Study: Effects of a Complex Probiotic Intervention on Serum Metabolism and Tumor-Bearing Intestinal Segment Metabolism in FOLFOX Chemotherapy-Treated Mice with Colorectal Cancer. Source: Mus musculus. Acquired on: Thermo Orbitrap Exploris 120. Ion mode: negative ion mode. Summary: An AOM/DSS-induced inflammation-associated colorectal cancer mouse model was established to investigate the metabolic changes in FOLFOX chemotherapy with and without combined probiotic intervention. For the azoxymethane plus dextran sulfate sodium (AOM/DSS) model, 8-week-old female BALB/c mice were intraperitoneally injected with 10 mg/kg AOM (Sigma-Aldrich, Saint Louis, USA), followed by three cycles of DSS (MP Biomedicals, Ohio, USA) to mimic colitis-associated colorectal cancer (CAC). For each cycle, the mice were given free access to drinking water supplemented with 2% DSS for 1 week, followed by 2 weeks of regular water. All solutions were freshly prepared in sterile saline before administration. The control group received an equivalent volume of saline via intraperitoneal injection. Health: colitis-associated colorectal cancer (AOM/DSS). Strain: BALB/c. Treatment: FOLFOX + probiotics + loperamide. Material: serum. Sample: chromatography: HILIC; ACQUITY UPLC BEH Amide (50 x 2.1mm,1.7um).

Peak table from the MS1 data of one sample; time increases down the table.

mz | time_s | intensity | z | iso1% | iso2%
447.204 | 49 | 1.1e5 | - | - | -
218.045 | 49 | 9.1e5 | 1 | 15 | -
862.576 | 49 | 4.1e5 | 1 | 53 | -
207.059 | 49 | 2.7e5 | - | - | -
397.013 | 49 | 2.2e5 | - | - | -
383.290 | 49 | 2.1e5 | - | - | -
231.076 | 49 | 1.4e5 | - | - | -
118.014 | 49 | 1.4e5 | - | - | -
417.138 | 49 | 1.2e5 | - | - | -
172.024 | 49 | 1.1e5 | - | - | -
341.268 | 50 | 2.0e6 | - | - | -
253.030 | 50 | 1.4e6 | 1 | 10 | -
239.091 | 50 | 5.1e5 | - | - | -
982.595 | 50 | 3.5e5 | - | - | -
423.183 | 50 | 3.4e5 | - | - | -
752.443 | 50 | 3.3e5 | - | - | -
834.581 | 50 | 3.1e5 | 1 | 70 | -
313.201 | 50 | 2.5e5 | - | - | -
363.251 | 50 | 2.4e5 | - | - | -
235.045 | 50 | 1.9e5 | - | - | -
443.315 | 50 | 1.8e5 | - | - | -
174.012 | 50 | 1.4e5 | - | - | -
479.263 | 50 | 1.3e5 | - | - | -
132.867 | 50 | 1.2e5 | - | - | -
412.987 | 50 | 1.2e5 | - | - | -
93.034 | 50 | 1.2e5 | - | - | -
365.195 | 50 | 1.1e5 | - | - | -
778.460 | 50 | 9.5e4 | - | - | -
169.011 | 51 | 1.8e6 | 1 | 7 | -
339.253 | 51 | 1.7e6 | - | - | -
171.986 | 51 | 7.3e5 | - | - | -
375.182 | 51 | 5.4e5 | - | - | -
432.222 | 51 | 4.6e5 | - | - | -
135.066 | 51 | 3.4e5 | - | - | -
195.087 | 51 | 2.5e5 | - | - | -
289.001 | 51 | 2.1e5 | - | - | -
479.224 | 51 | 2.0e5 | - | - | -
493.388 | 51 | 1.9e5 | - | - | -
170.996 | 51 | 1.3e5 | - | - | -
263.040 | 51 | 1.0e5 | - | - | -
898.669 | 51 | 9.5e4 | - | - | -
89.013 | 51 | 1.7e6 | - | - | -
261.024 | 51 | 1.6e6 | 1 | 11 | -
325.237 | 51 | 1.1e6 | - | - | -
255.046 | 51 | 6.8e5 | - | - | -
355.248 | 51 | 3.7e5 | - | - | -
293.050 | 51 | 3.3e5 | - | - | -
367.211 | 51 | 3.2e5 | - | - | -
87.030 | 51 | 3.0e5 | - | - | -
227.092 | 51 | 2.9e5 | - | - | -
416.227 | 51 | 2.5e5 | - | - | -
143.071 | 51 | 2.4e5 | - | - | -
463.230 | 51 | 2.4e5 | - | - | -
363.072 | 51 | 2.2e5 | - | - | -
250.056 | 51 | 1.9e5 | - | - | -
595.492 | 51 | 1.9e5 | - | - | -
448.949 | 51 | 1.6e5 | - | - | -
417.001 | 51 | 1.5e5 | - | - | -
210.982 | 51 | 1.4e5 | - | - | -
165.019 | 51 | 1.2e5 | - | - | -
114.019 | 51 | 1.1e5 | - | - | -
265.074 | 51 | 1.1e5 | - | - | -
410.984 | 51 | 1.1e5 | - | - | -
82.954 | 51 | 9.2e4 | - | - | -
280.066 | 52 | 1.9e6 | 1 | 13 | -
173.008 | 52 | 1.8e6 | - | - | -
399.183 | 52 | 1.5e6 | 1 | 27 | -
236.004 | 52 | 1.2e6 | 1 | 9 | -
174.055 | 52 | 1.1e6 | - | - | -
300.986 | 52 | 8.4e5 | - | - | -
327.253 | 52 | 7.4e5 | - | - | -
228.160 | 52 | 7.1e5 | - | - | -
899.681 | 52 | 6.1e5 | 1 | 53 | -
272.992 | 52 | 5.4e5 | - | - | -
307.004 | 52 | 5.2e5 | - | - | -
130.066 | 52 | 4.5e5 | - | - | -
187.959 | 52 | 3.1e5 | - | - | -
285.009 | 52 | 2.5e5 | - | - | -
920.596 | 52 | 2.1e5 | - | - | -
115.003 | 52 | 2.1e5 | - | - | -
473.201 | 52 | 1.8e5 | - | - | -
175.941 | 52 | 1.5e5 | - | - | -
902.544 | 52 | 1.5e5 | - | - | -
162.939 | 52 | 1.4e5 | - | - | -
338.951 | 52 | 1.1e5 | - | - | -
243.159 | 52 | 1.1e5 | - | - | -
129.019 | 53 | 1.8e6 | 1 | 6 | -
257.175 | 53 | 1.6e6 | - | - | -
200.128 | 53 | 7.2e5 | - | - | -
127.001 | 53 | 3.7e5 | - | - | -
319.957 | 53 | 3.1e5 | - | - | -
322.977 | 53 | 2.9e5 | - | - | -
777.456 | 53 | 1.9e5 | - | - | -
567.298 | 53 | 1.5e5 | - | - | -
233.154 | 53 | 1.4e5 | - | - | -
948.580 | 53 | 1.3e5 | - | - | -
230.024 | 53 | 1.0e5 | - | - | -
389.107 | 53 | 8.0e5 | - | - | -
361.113 | 53 | 5.1e5 | - | - | -
179.988 | 53 | 5.0e5 | - | - | -
432.975 | 53 | 2.8e5 | - | - | -
393.227 | 53 | 2.5e5 | - | - | -
345.093 | 53 | 2.3e5 | - | - | -
114.935 | 53 | 1.6e5 | - | - | -
229.019 | 53 | 1.6e5 | - | - | -
291.962 | 53 | 1.5e5 | - | - | -
570.343 | 53 | 1.4e5 | - | - | -
100.012 | 53 | 1.4e5 | - | - | -
227.016 | 53 | 1.3e5 | - | - | -
378.271 | 53 | 1.2e5 | - | - | -
497.248 | 53 | 1.1e5 | - | - | -
259.190 | 54 | 6.6e5 | - | - | -
173.118 | 54 | 6.3e5 | - | - | -
329.232 | 54 | 4.5e5 | - | - | -
287.185 | 54 | 3.4e5 | - | - | -
641.088 | 54 | 1.3e5 | - | - | -
832.505 | 54 | 1.0e5 | - | - | -
191.019 | 55 | 1.3e6 | 1 | 10 | -
301.092 | 55 | 4.8e5 | - | - | -
479.299 | 55 | 4.6e5 | - | - | -
979.593 | 55 | 2.1e5 | - | - | -
257.077 | 55 | 2.0e5 | - | - | -
407.980 | 55 | 1.7e5 | - | - | -
296.926 | 55 | 1.6e5 | - | - | -
787.538 | 55 | 1.3e5 | - | - | -
161.008 | 55 | 1.1e5 | - | - | -
130.087 | 55 | 1.1e5 | - | - | -
954.590 | 55 | 2.0e6 | 1 | 59 | -
323.002 | 55 | 9.5e5 | - | - | -
391.284 | 55 | 8.4e5 | 1 | 27 | -
335.077 | 55 | 2.9e5 | - | - | -
121.999 | 55 | 2.8e5 | - | - | -
930.590 | 55 | 2.7e5 | - | - | -
324.064 | 55 | 1.7e5 | - | - | -
542.997 | 55 | 1.7e5 | - | - | -
887.559 | 55 | 1.6e5 | - | - | -
334.081 | 55 | 1.4e5 | - | - | -
331.248 | 55 | 1.0e5 | - | - | -
789.506 | 55 | 8.8e4 | - | - | -
198.028 | 56 | 2.0e6 | - | - | -
165.005 | 56 | 2.0e6 | 1 | 8 | -
99.008 | 56 | 1.8e6 | - | - | -
982.621 | 56 | 1.5e6 | 1 | 51 | 35
956.603 | 56 | 1.1e6 | 1 | 48 | 23
502.028 | 56 | 7.1e5 | - | - | -
543.022 | 56 | 6.2e5 | 1 | 19 | -
669.019 | 56 | 6.0e5 | - | - | -
244.997 | 56 | 5.5e5 | - | - | -
527.048 | 56 | 5.3e5 | - | - | -
229.143 | 56 | 5.1e5 | - | - | -
533.976 | 56 | 5.1e5 | - | - | -
483.271 | 56 | 4.5e5 | 1 | 39 | -
285.963 | 56 | 3.2e5 | - | - | -
980.604 | 56 | 3.0e5 | 1 | 52 | -
1009.704 | 56 | 2.7e5 | 1 | 76 | -
411.009 | 56 | 2.7e5 | - | - | -
558.996 | 56 | 2.4e5 | - | - | -
1006.619 | 56 | 2.1e5 | 1 | 74 | -
294.929 | 56 | 2.0e5 | - | - | -
254.989 | 56 | 2.0e5 | - | - | -
873.066 | 56 | 1.9e5 | - | - | -
569.331 | 56 | 1.9e5 | - | - | -
127.014 | 56 | 1.7e5 | - | - | -
87.021 | 56 | 1.4e5 | - | - | -
753.996 | 56 | 1.4e5 | - | - | -
456.991 | 56 | 1.4e5 | - | - | -
1174.612 | 56 | 1.3e5 | - | - | -
517.255 | 56 | 1.2e5 | - | - | -
1067.601 | 56 | 1.2e5 | - | - | -
429.979 | 56 | 1.1e5 | - | - | -
354.118 | 56 | 1.0e5 | - | - | -
597.302 | 56 | 9.6e4 | - | - | -
137.024 | 56 | 9.5e4 | - | - | -
199.170 | 56 | 9.2e4 | - | - | -
282.008 | 57 | 2.0e6 | 1 | 6 | -
653.045 | 57 | 1.5e6 | 1 | 25 | 13
154.025 | 57 | 1.4e6 | - | - | -
637.071 | 57 | 1.3e6 | 1 | 23 | -
518.002 | 57 | 1.3e6 | 1 | 18 | -
281.088 | 57 | 6.9e5 | - | - | -
297.982 | 57 | 6.7e5 | - | - | -
139.002 | 57 | 3.3e5 | - | - | -
978.587 | 57 | 3.0e5 | - | - | -
618.953 | 57 | 2.2e5 | - | - | -
738.023 | 57 | 1.9e5 | - | - | -
889.039 | 57 | 1.8e5 | - | - | -
392.005 | 57 | 1.4e5 | - | - | -
287.961 | 57 | 1.4e5 | - | - | -
195.066 | 57 | 1.1e5 | - | - | -
395.169 | 57 | 1.1e5 | - | - | -
409.306 | 57 | 9.6e4 | - | - | -
390.954 | 57 | 9.4e4 | - | - | -
424.086 | 57 | 4.4e5 | - | - | -
194.045 | 57 | 4.2e5 | - | - | -
440.060 | 57 | 2.7e5 | - | - | -
382.959 | 57 | 2.1e5 | - | - | -
186.055 | 57 | 1.6e5 | - | - | -
425.180 | 57 | 1.1e5 | - | - | -
309.279 | 57 | 1.1e5 | - | - | -
296.984 | 57 | 1.0e5 | - | - | -
778.460 | 57 | 9.1e4 | - | - | -
314.063 | 58 | 3.8e5 | - | - | -
860.533 | 58 | 1.9e5 | - | - | -
186.987 | 58 | 1.7e5 | - | - | -
138.019 | 58 | 1.7e5 | - | - | -
377.159 | 58 | 1.3e5 | - | - | -
130.014 | 58 | 1.2e5 | - | - | -
858.518 | 58 | 1.1e5 | - | - | -
373.112 | 58 | 1.1e5 | - | - | -
137.986 | 59 | 9.2e5 | - | - | -
382.113 | 59 | 4.5e5 | - | - | -
363.216 | 59 | 4.3e5 | 1 | 22 | -
118.059 | 59 | 3.5e5 | - | - | -
219.174 | 59 | 3.4e5 | - | - | -
366.985 | 59 | 1.5e5 | - | - | -
344.984 | 59 | 1.1e5 | - | - | -
201.132 | 59 | 9.8e4 | - | - | -
537.287 | 59 | 9.5e4 | - | - | -
95.025 | 59 | 7.6e4 | - | - | -
617.271 | 59 | 6.5e5 | 1 | 34 | -
583.223 | 59 | 2.5e5 | - | - | -
473.201 | 59 | 2.3e5 | - | - | -
330.037 | 59 | 1.7e5 | - | - | -
289.043 | 59 | 1.2e5 | - | - | -
254.220 | 59 | 1.1e5 | - | - | -
179.996 | 59 | 1.1e5 | - | - | -
398.933 | 59 | 1.0e5 | - | - | -
135.045 | 59 | 9.9e4 | - | - | -
182.988 | 59 | 8.7e4 | - | - | -
157.050 | 59 | 7.6e4 | - | - | -
380.173 | 60 | 2.9e5 | - | - | -
290.087 | 60 | 2.1e5 | - | - | -
237.123 | 60 | 2.1e5 | - | - | -
206.012 | 60 | 1.8e5 | - | - | -
345.118 | 60 | 1.4e5 | - | - | -
858.622 | 60 | 1.2e5 | - | - | -
130.066 | 60 | 1.2e5 | - | - | -
265.065 | 60 | 1.2e5 | - | - | -
467.936 | 60 | 9.9e4 | - | - | -
761.524 | 60 | 8.5e4 | - | - | -
146.024 | 60 | 8.0e4 | - | - | -
202.071 | 61 | 7.1e5 | - | - | -
846.619 | 61 | 4.8e5 | - | - | -
149.027 | 61 | 4.6e5 | - | - | -
205.159 | 61 | 3.1e5 | - | - | -
448.181 | 61 | 2.7e5 | - | - | -
577.373 | 61 | 2.0e5 | - | - | -
718.536 | 61 | 1.6e5 | - | - | -
188.034 | 61 | 1.5e5 | - | - | -
126.019 | 61 | 1.1e5 | - | - | -
341.109 | 61 | 1.0e5 | - | - | -
262.092 | 61 | 9.2e4 | - | - | -
271.190 | 61 | 8.9e4 | - | - | -
191.038 | 61 | 8.5e4 | - | - | -
808.615 | 61 | 7.4e4 | - | - | -
127.998 | 61 | 6.6e4 | - | - | -
196.994 | 61 | 6.5e4 | - | - | -
267.107 | 61 | 5.3e5 | - | - | -
445.206 | 61 | 4.6e5 | 1 | 27 | -
227.053 | 61 | 1.9e5 | - | - | -
761.579 | 61 | 1.3e5 | - | - | -
383.116 | 61 | 1.2e5 | - | - | -
308.097 | 61 | 9.9e4 | - | - | -
238.048 | 61 | 9.7e4 | - | - | -
926.610 | 61 | 9.1e4 | - | - | -
112.051 | 61 | 9.1e4 | - | - | -
309.081 | 61 | 7.4e4 | - | - | -
343.102 | 61 | 7.0e4 | - | - | -
82.954 | 61 | 6.9e4 | - | - | -
165.055 | 62 | 3.5e5 | - | - | -
313.237 | 62 | 3.0e5 | - | - | -
286.068 | 62 | 2.3e5 | - | - | -
125.024 | 62 | 1.7e5 | - | - | -
380.086 | 62 | 1.5e5 | - | - | -
167.061 | 62 | 1.0e5 | - | - | -
387.121 | 62 | 9.6e4 | - | - | -
144.030 | 62 | 8.9e4 | - | - | -
179.038 | 62 | 8.5e4 | - | - | -
247.058 | 62 | 7.8e4 | - | - | -
232.975 | 62 | 6.8e4 | - | - | -
168.033 | 63 | 9.0e5 | - | - | -
295.102 | 63 | 3.9e5 | - | - | -
270.064 | 63 | 3.6e5 | - | - | -
847.624 | 63 | 1.9e5 | - | - | -
457.279 | 63 | 1.6e5 | - | - | -
683.099 | 63 | 1.5e5 | - | - | -
271.081 | 63 | 1.3e5 | - | - | -
331.102 | 63 | 1.3e5 | - | - | -
245.044 | 63 | 1.2e5 | - | - | -
361.234 | 63 | 1.1e5 | - | - | -
308.116 | 63 | 1.1e5 | - | - | -
242.021 | 63 | 9.0e4 | - | - | -
594.274 | 63 | 8.5e4 | - | - | -
351.056 | 63 | 8.4e4 | - | - | -
201.112 | 63 | 8.2e4 | - | - | -
393.227 | 63 | 8.0e4 | - | - | -
186.088 | 63 | 7.8e4 | - | - | -
146.045 | 63 | 7.0e4 | - | - | -
267.232 | 63 | 6.7e4 | - | - | -
479.297 | 63 | 5.9e4 | - | - | -
242.069 | 63 | 5.9e5 | - | - | -
137.035 | 63 | 4.4e5 | - | - | -
235.973 | 63 | 3.9e5 | - | - | -
201.025 | 63 | 3.5e5 | - | - | -
480.308 | 63 | 2.2e5 | - | - | -
191.082 | 63 | 2.2e5 | - | - | -
514.283 | 63 | 1.3e5 | - | - | -
355.087 | 63 | 1.2e5 | - | - | -
221.066 | 63 | 1.2e5 | - | - | -
389.289 | 63 | 1.2e5 | - | - | -
148.040 | 63 | 8.6e4 | - | - | -
302.042 | 63 | 8.2e4 | - | - | -
368.082 | 63 | 8.0e4 | - | - | -
310.113 | 63 | 7.9e4 | - | - | -
353.209 | 63 | 7.5e4 | - | - | -
857.672 | 63 | 7.1e4 | - | - | -
417.321 | 63 | 6.8e4 | - | - | -
156.990 | 64 | 1.1e6 | - | - | -
147.066 | 64 | 3.1e5 | - | - | -
199.058 | 64 | 1.3e5 | - | - | -
143.991 | 64 | 1.2e5 | - | - | -
873.700 | 64 | 1.2e5 | - | - | -
363.250 | 64 | 1.1e5 | - | - | -
181.011 | 64 | 1.0e5 | - | - | -
226.047 | 64 | 9.8e4 | - | - | -
234.975 | 64 | 9.6e4 | - | - | -
199.021 | 64 | 9.2e4 | - | - | -
158.988 | 64 | 9.0e4 | - | - | -
791.471 | 64 | 8.6e4 | - | - | -
331.190 | 64 | 8.1e4 | - | - | -
232.924 | 64 | 7.7e4 | - | - | -
831.592 | 64 | 7.6e4 | - | - | -
146.965 | 65 | 1.2e6 | - | - | -
871.688 | 65 | 6.1e5 | - | - | -
869.611 | 65 | 1.9e5 | 1 | 60 | -
193.050 | 65 | 1.5e5 | - | - | -
103.040 | 65 | 1.4e5 | - | - | -
106.041 | 65 | 1.1e5 | - | - | -
116.071 | 65 | 1.0e5 | - | - | -
297.242 | 65 | 9.9e4 | - | - | -
205.035 | 65 | 9.7e4 | - | - | -
223.019 | 65 | 9.0e4 | - | - | -
124.040 | 65 | 8.9e4 | - | - | -
778.460 | 65 | 8.2e4 | - | - | -
569.332 | 65 | 7.6e4 | - | - | -
487.268 | 65 | 7.4e4 | - | - | -
206.020 | 65 | 7.0e4 | - | - | -
112.999 | 65 | 7.0e4 | - | - | -
217.002 | 65 | 1.5e6 | 1 | 9 | -
159.029 | 65 | 5.0e5 | - | - | -
555.316 | 65 | 4.4e5 | 1 | 26 | -
145.050 | 65 | 2.2e5 | - | - | -
177.022 | 65 | 2.1e5 | - | - | -
142.020 | 65 | 1.9e5 | - | - | -
109.040 | 65 | 1.8e5 | - | - | -
869.671 | 65 | 1.7e5 | 1 | 49 | -
327.092 | 65 | 1.1e5 | - | - | -
253.071 | 65 | 1.0e5 | - | - | -
405.284 | 65 | 1.0e5 | - | - | -
431.300 | 65 | 8.0e4 | - | - | -
136.991 | 65 | 6.5e4 | - | - | -
230.147 | 65 | 6.4e4 | - | - | -
377.268 | 66 | 1.4e6 | 1 | 27 | -
144.967 | 66 | 2.7e5 | - | - | -
593.271 | 66 | 1.9e5 | - | - | -
478.292 | 66 | 1.8e5 | - | - | -
527.321 | 66 | 1.4e5 | - | - | -
451.230 | 66 | 1.3e5 | - | - | -
339.253 | 66 | 1.3e5 | - | - | -
167.034 | 66 | 1.2e5 | - | - | -
459.271 | 66 | 1.2e5 | - | - | -
341.269 | 66 | 1.1e5 | - | - | -
863.625 | 66 | 9.9e4 | - | - | -
203.128 | 66 | 8.4e4 | - | - | -
747.515 | 66 | 6.0e4 | - | - | -
209.066 | 67 | 7.8e5 | - | - | -
163.061 | 67 | 3.2e5 | - | - | -
865.641 | 67 | 2.4e5 | 1 | 51 | -
135.066 | 67 | 2.3e5 | - | - | -
476.277 | 67 | 2.2e5 | - | - | -
361.124 | 67 | 2.1e5 | - | - | -
162.939 | 67 | 1.9e5 | - | - | -
143.071 | 67 | 1.7e5 | - | - | -
331.077 | 67 | 1.1e6 | 1 | 12 | -
325.064 | 67 | 8.8e5 | - | - | -
111.019 | 67 | 7.1e5 | - | - | -
341.038 | 67 | 2.7e5 | - | - | -
223.081 | 67 | 2.6e5 | - | - | -
448.135 | 67 | 1.8e5 | - | - | -
262.024 | 67 | 1.5e5 | - | - | -
186.113 | 67 | 1.1e5 | - | - | -
218.025 | 67 | 1.1e5 | - | - | -
154.036 | 67 | 1.1e5 | - | - | -
132.946 | 67 | 9.6e4 | - | - | -
116.050 | 67 | 7.6e4 | - | - | -
871.629 | 67 | 5.9e4 | - | - | -
94.925 | 68 | 1.2e6 | - | - | -
303.082 | 68 | 1.2e6 | 1 | 13 | -
487.130 | 68 | 5.9e5 | - | - | -
301.020 | 68 | 4.3e5 | - | - | -
